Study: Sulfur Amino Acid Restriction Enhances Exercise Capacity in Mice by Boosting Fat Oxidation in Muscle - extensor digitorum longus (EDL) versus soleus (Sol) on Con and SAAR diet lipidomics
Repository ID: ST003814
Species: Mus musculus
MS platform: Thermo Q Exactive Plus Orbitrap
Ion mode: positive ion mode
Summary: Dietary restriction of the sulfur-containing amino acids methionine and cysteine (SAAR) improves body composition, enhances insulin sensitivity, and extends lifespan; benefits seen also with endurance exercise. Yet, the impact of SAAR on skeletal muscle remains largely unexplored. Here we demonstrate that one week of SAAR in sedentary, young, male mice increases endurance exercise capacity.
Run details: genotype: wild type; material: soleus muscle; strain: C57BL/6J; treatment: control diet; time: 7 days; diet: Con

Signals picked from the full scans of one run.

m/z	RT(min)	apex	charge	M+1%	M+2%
314.232	5.81	5.6e5	-	-	-
556.332	5.83	4.8e5	-	-	-
516.249	5.83	3.4e5	-	-	-
459.219	5.93	1.1e6	-	-	-
482.295	5.95	9.5e5	-	-	-
261.109	5.97	1.8e6	1	14	-
317.174	5.97	5.0e5	-	-	-
358.258	6.00	4.6e5	-	-	-
394.221	6.04	1.2e6	1	21	-
480.316	6.04	3.7e5	-	-	-
266.172	6.04	3.7e5	-	-	-
287.163	6.04	3.4e5	-	-	-
555.320	6.04	3.4e5	-	-	-
406.279	6.04	3.2e5	-	-	-
454.264	6.07	7.7e5	-	-	-
342.190	6.09	6.1e5	-	-	-
738.353	6.09	3.7e5	-	-	-
343.153	6.11	4.2e5	-	-	-
528.291	6.11	3.5e5	-	-	-
372.274	6.11	3.3e5	-	-	-
360.180	6.14	5.4e5	-	-	-
325.143	6.16	7.9e5	-	-	-
820.452	6.18	3.6e5	-	-	-
474.342	6.21	3.3e5	-	-	-
744.400	6.23	7.9e5	-	-	-
539.325	6.23	6.5e5	-	-	-
567.356	6.23	4.0e5	-	-	-
578.389	6.23	3.5e5	-	-	-
270.206	6.25	1.3e6	-	-	-
746.416	6.25	8.8e5	-	-	-
252.195	6.25	6.6e5	-	-	-
566.280	6.25	5.1e5	-	-	-
752.441	6.25	5.0e5	-	-	-
608.399	6.25	4.6e5	-	-	-
896.468	6.28	2.0e6	1	39	-
704.369	6.28	1.5e6	1	35	-
670.364	6.28	1.5e6	-	-	-
827.387	6.28	1.0e6	-	-	-
604.368	6.28	9.4e5	-	-	-
668.348	6.28	8.3e5	-	-	-
564.373	6.28	6.5e5	-	-	-
733.361	6.28	6.1e5	-	-	-
778.405	6.28	6.0e5	-	-	-
677.334	6.28	5.5e5	-	-	-
353.171	6.28	5.2e5	-	-	-
970.504	6.28	5.1e5	-	-	-
804.458	6.28	4.9e5	-	-	-
668.421	6.28	4.0e5	-	-	-
577.377	6.28	3.6e5	-	-	-
596.327	6.30	2.9e6	1	26	-
753.350	6.30	2.6e6	1	34	-
630.332	6.30	2.6e6	-	-	-
756.436	6.30	2.1e6	1	39	-
702.389	6.30	2.1e6	1	32	-
716.406	6.30	1.6e6	-	-	-
802.442	6.30	1.0e6	-	-	-
594.311	6.30	1.0e6	-	-	-
603.298	6.30	5.9e5	-	-	-
742.385	6.30	5.5e5	-	-	-
692.420	6.30	4.6e5	-	-	-
610.306	6.30	3.7e5	-	-	-
698.359	6.30	3.7e5	-	-	-
642.369	6.32	2.9e6	1	33	-
730.421	6.32	1.2e6	1	38	-
270.148	6.32	9.6e5	-	-	-
519.335	6.32	8.9e5	-	-	-
646.379	6.32	7.0e5	-	-	-
680.421	6.32	6.6e5	-	-	-
529.261	6.32	5.6e5	-	-	-
876.478	6.32	5.4e5	-	-	-
432.222	6.32	4.6e5	-	-	-
728.405	6.35	2.0e6	1	33	-
672.379	6.35	1.9e6	1	30	-
652.353	6.35	1.5e6	1	29	-
700.411	6.35	1.3e6	1	34	-
700.374	6.35	7.7e5	-	-	-
659.324	6.35	7.4e5	-	-	-
800.427	6.35	7.3e5	-	-	-
624.394	6.35	7.1e5	-	-	-
534.363	6.35	6.6e5	-	-	-
774.447	6.35	5.7e5	-	-	-
744.437	6.35	4.3e5	-	-	-
806.436	6.37	3.0e6	1	41	-
638.337	6.37	1.9e6	-	-	-
712.410	6.37	1.5e6	1	39	-
726.390	6.37	1.2e6	-	-	-
606.384	6.37	9.8e5	-	-	-
525.310	6.37	8.8e5	-	-	-
811.392	6.37	7.0e5	-	-	-
621.251	6.37	6.3e5	-	-	-
858.468	6.37	5.6e5	-	-	-
860.483	6.37	5.5e5	-	-	-
717.409	6.37	5.4e5	-	-	-
527.246	6.37	5.2e5	-	-	-
746.379	6.37	5.2e5	-	-	-
664.426	6.37	4.7e5	-	-	-
782.452	6.37	4.4e5	-	-	-
638.374	6.39	2.1e6	1	34	-
626.374	6.39	1.8e6	1	33	-
737.355	6.39	1.5e6	-	-	-
341.231	6.39	1.4e6	-	-	-
626.337	6.39	1.4e6	-	-	-
429.247	6.39	1.3e6	-	-	-
804.421	6.39	1.3e6	1	42	-
880.473	6.39	1.3e6	-	-	-
670.400	6.39	1.1e6	-	-	-
740.442	6.39	1.0e6	1	51	-
786.447	6.39	1.0e6	-	-	-
342.227	6.39	9.1e5	-	-	-
790.442	6.39	8.3e5	-	-	-
708.379	6.39	8.0e5	-	-	-
654.405	6.39	7.6e5	-	-	-
714.426	6.39	6.9e5	-	-	-
293.138	6.39	6.2e5	-	-	-
587.303	6.39	6.0e5	-	-	-
878.458	6.39	6.0e5	-	-	-
634.415	6.39	4.8e5	-	-	-
664.353	6.39	4.6e5	-	-	-
730.384	6.42	2.9e6	1	31	-
663.319	6.42	2.9e6	1	33	-
564.337	6.42	2.7e6	1	27	-
564.301	6.42	2.5e6	1	33	-
267.158	6.42	2.2e6	-	-	-
666.405	6.42	2.1e6	1	35	-
586.343	6.42	1.9e6	-	-	-
253.179	6.42	1.8e6	-	-	-
640.389	6.42	1.6e6	1	32	-
504.280	6.42	1.5e6	-	-	-
420.222	6.42	1.5e6	-	-	-
610.379	6.42	1.4e6	-	-	-
472.326	6.42	1.3e6	-	-	-
598.306	6.42	1.2e6	-	-	-
686.395	6.42	1.2e6	-	-	-
684.379	6.42	1.1e6	-	-	-
567.311	6.42	1.0e6	-	-	-
580.296	6.42	9.8e5	-	-	-
696.416	6.42	9.4e5	-	-	-
404.227	6.42	9.4e5	-	-	-
784.432	6.42	9.1e5	-	-	-
672.343	6.42	8.8e5	-	-	-
634.342	6.42	7.9e5	-	-	-
604.353	6.42	7.8e5	-	-	-
684.416	6.42	7.8e5	-	-	-
498.342	6.42	7.8e5	-	-	-
585.287	6.42	6.9e5	-	-	-
411.236	6.42	6.6e5	-	-	-
618.384	6.42	6.5e5	-	-	-
662.410	6.42	6.3e5	-	-	-
758.416	6.42	6.3e5	-	-	-
602.352	6.42	5.7e5	-	-	-
814.478	6.42	5.5e5	-	-	-
643.328	6.42	5.2e5	-	-	-
717.365	6.42	4.9e5	-	-	-
569.291	6.42	4.9e5	-	-	-
710.431	6.42	4.8e5	-	-	-
612.358	6.44	2.4e6	1	31	-
552.301	6.44	2.0e6	-	-	-
636.358	6.44	1.6e6	1	30	-
562.321	6.44	1.5e6	-	-	-
547.214	6.44	1.0e6	-	-	-
654.332	6.44	7.2e5	-	-	-
367.247	6.44	6.1e5	-	-	-
660.379	6.44	6.0e5	-	-	-
517.262	6.44	5.9e5	-	-	-
728.369	6.44	5.1e5	-	-	-
540.337	6.44	5.1e5	-	-	-
476.248	6.44	4.9e5	-	-	-
344.242	6.46	1.8e6	-	-	-
530.316	6.46	1.7e6	-	-	-
578.316	6.46	1.6e6	-	-	-
622.379	6.46	1.3e6	-	-	-
345.190	6.46	1.2e6	-	-	-
721.361	6.46	1.0e6	-	-	-
562.358	6.46	1.0e6	-	-	-
400.305	6.46	1.0e6	-	-	-
506.259	6.46	9.6e5	-	-	-
520.275	6.46	8.7e5	-	-	-
636.395	6.46	8.3e5	-	-	-
616.353	6.46	8.2e5	-	-	-
650.337	6.46	6.2e5	-	-	-
639.341	6.46	5.5e5	-	-	-
400.232	6.46	5.2e5	-	-	-
558.326	6.46	4.8e5	-	-	-
456.279	6.49	2.5e6	-	-	-
610.342	6.49	1.6e6	-	-	-
378.248	6.49	1.1e6	-	-	-
327.216	6.49	1.0e6	-	-	-
372.274	6.49	1.0e6	-	-	-
425.214	6.49	8.0e5	-	-	-
384.273	6.49	7.4e5	-	-	-
504.352	6.49	6.4e5	-	-	-
381.226	6.49	6.2e5	-	-	-
590.389	6.49	6.1e5	-	-	-
566.352	6.51	2.6e6	1	29	-
536.306	6.51	2.0e6	-	-	-
536.342	6.51	1.9e6	-	-	-
542.316	6.51	1.7e6	-	-	-
493.275	6.51	1.6e6	-	-	-
466.300	6.51	8.9e5	-	-	-
380.227	6.51	7.9e5	-	-	-
